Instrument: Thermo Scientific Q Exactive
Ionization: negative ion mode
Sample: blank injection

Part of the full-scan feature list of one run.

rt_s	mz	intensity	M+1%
456	391.652	1.3e5	-
456	87.999	1.1e5	-
456	356.482	1.1e5	-
456	129.940	9.4e4	-
456	140.924	7.1e4	-
456	145.070	6.9e4	-
456	820.337	6.8e4	-
456	331.978	6.0e4	-
456	409.486	5.5e4	-
456	198.061	4.4e4	-
456	481.654	3.9e4	-
456	233.154	3.8e4	-
457	481.322	3.0e5	-
457	326.487	2.6e5	-
457	408.654	2.1e5	-
457	767.334	1.6e5	-
457	661.328	1.2e5	-
457	424.990	9.5e4	-
457	567.996	9.3e4	-
457	445.654	6.5e4	-
457	142.920	6.3e4	-
457	70.927	6.2e4	-
457	763.340	6.0e4	-
457	507.668	4.8e4	-
457	116.972	4.5e4	-
457	555.987	4.3e4	-
457	693.335	4.2e5	-
457	385.481	3.7e5	-
457	514.660	1.9e5	-
457	835.342	1.8e5	-
457	589.325	1.4e5	-
457	874.671	1.3e5	-
457	804.001	1.3e5	-
457	639.000	8.9e4	-
457	943.511	8.6e4	-
457	497.326	8.4e4	-
457	837.671	8.4e4	-
457	817.674	5.3e4	-
457	676.002	4.7e4	-
457	623.995	2.6e5	-
457	550.661	2.3e5	-
457	459.993	1.9e5	-
457	461.657	1.3e5	-
457	273.484	8.4e4	-
457	442.658	8.4e4	-
457	511.999	8.1e4	-
457	677.997	6.1e4	-
457	638.334	4.5e4	-
458	428.984	3.2e5	-
458	487.493	2.7e5	-
458	501.652	2.3e5	-
458	464.320	2.0e5	-
458	658.665	1.9e5	-
458	544.490	1.9e5	-
458	542.493	1.8e5	-
458	479.325	1.8e5	-
458	801.338	1.5e5	-
458	873.339	1.4e5	-
458	589.991	9.7e4	-
458	819.005	9.6e4	-
458	733.994	9.2e4	-
458	448.649	8.1e4	-
458	979.345	7.9e4	-
458	549.330	6.8e4	-
458	145.025	6.8e4	-
458	512.996	6.4e4	-
458	889.508	5.4e4	130
458	919.504	5.0e4	-
458	521.982	4.8e4	-
458	428.319	4.3e5	-
458	434.490	3.5e5	-
458	783.005	2.9e5	-
458	597.493	2.0e5	-
458	443.324	1.8e5	-
458	519.320	1.6e5	-
458	768.000	1.3e5	-
458	693.667	1.0e5	-
458	254.970	7.9e4	-
458	444.988	7.2e4	-
458	836.338	7.1e4	-
458	699.325	6.6e4	-
458	552.325	6.0e4	-
458	407.323	5.6e4	-
458	427.320	5.2e4	-
458	435.987	4.9e4	-
458	877.257	4.2e4	-
458	275.481	3.3e5	-
458	116.035	2.5e5	-
458	304.978	2.3e5	-
458	409.320	2.1e5	-
458	659.996	1.9e5	-
458	549.996	1.4e5	-
458	360.977	1.4e5	-
458	541.494	1.4e5	-
458	478.659	1.0e5	-
458	141.973	1.0e5	-
458	440.481	9.0e4	-
458	943.345	8.5e4	-
458	141.017	3.7e4	-
459	252.973	4.0e5	-
